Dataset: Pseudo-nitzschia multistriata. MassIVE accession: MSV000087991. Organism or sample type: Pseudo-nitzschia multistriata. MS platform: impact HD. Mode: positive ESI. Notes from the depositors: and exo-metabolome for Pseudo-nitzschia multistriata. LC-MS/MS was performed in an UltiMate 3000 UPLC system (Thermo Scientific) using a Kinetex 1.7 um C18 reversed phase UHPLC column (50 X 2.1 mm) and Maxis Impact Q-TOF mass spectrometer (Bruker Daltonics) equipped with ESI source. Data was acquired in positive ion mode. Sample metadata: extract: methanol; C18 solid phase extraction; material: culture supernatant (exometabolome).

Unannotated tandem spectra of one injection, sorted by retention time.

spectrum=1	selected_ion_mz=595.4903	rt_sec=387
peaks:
122.0592,1.7
124.0499,4.5
151.0625,0.5
227.1796,0.8
310.2914,0.6
397.3198,6.6
398.3242,0.5
441.3468,2.0
442.3534,0.6
515.3870,3.4
516.3925,1.1
517.3647,2.2
518.3716,0.5
595.4905,100.0

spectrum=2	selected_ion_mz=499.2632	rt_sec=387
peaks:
71.0374,0.7
85.0561,1.5
89.0155,6.5
107.0289,0.9
124.0493,1.1
133.0501,7.6
142.9048,13.0
151.0639,1.0
177.0832,1.9
195.0968,7.8
395.3032,0.7
419.3037,3.4
419.3663,3.1
420.3078,0.6
497.2699,0.7
499.2631,100.0

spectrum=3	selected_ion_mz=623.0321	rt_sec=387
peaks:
124.0499,27.5
289.9258,4.6
331.9406,8.2
351.9484,5.6
393.9610,14.9
395.9576,3.3
413.9669,10.4
415.9654,10.8
441.3491,16.1
442.3529,4.6
455.9812,12.3
457.9759,3.8
475.9862,12.3
477.9837,27.9
478.9824,3.7
540.0037,76.8
541.0059,9.6
545.4005,100.0
546.4034,20.4
558.0154,24.5
621.5070,14.1
623.0329,85.6

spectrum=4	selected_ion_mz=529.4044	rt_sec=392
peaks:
227.1778,8.5
228.1813,1.5
255.2121,10.3
256.2164,1.7
527.3885,5.8
529.4045,100.0

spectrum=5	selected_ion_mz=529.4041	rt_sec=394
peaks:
227.1775,13.1
228.1807,1.9
255.2117,12.1
256.2144,2.2
527.3889,9.3
529.4042,100.0

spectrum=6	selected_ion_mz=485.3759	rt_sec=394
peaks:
483.3597,11.5
485.3759,100.0

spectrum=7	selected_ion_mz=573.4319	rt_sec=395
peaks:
571.4161,16.8
573.4321,100.0

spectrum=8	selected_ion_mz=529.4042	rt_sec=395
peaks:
227.1774,3.4
255.2112,2.2
527.3895,11.0
529.4044,100.0

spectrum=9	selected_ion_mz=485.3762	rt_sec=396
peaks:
483.3603,18.1
485.3762,100.0

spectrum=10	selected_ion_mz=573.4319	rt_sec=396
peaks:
571.4169,21.0
573.4318,100.0

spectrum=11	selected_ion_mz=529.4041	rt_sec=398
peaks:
189.0147,0.7
387.2439,3.3
527.3886,17.4
529.4038,100.0

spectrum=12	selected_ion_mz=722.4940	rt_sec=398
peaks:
439.1958,15.9
440.1991,4.9
495.2607,88.2
496.2644,27.3
497.2675,4.9
551.3257,100.0
552.3293,36.0
553.3320,6.8
607.3903,85.2
608.3936,37.6
609.3973,7.7
663.4549,51.2
664.4583,24.3
665.4615,5.8
685.4372,22.8
686.4410,4.9
719.4020,22.3
720.4044,11.5
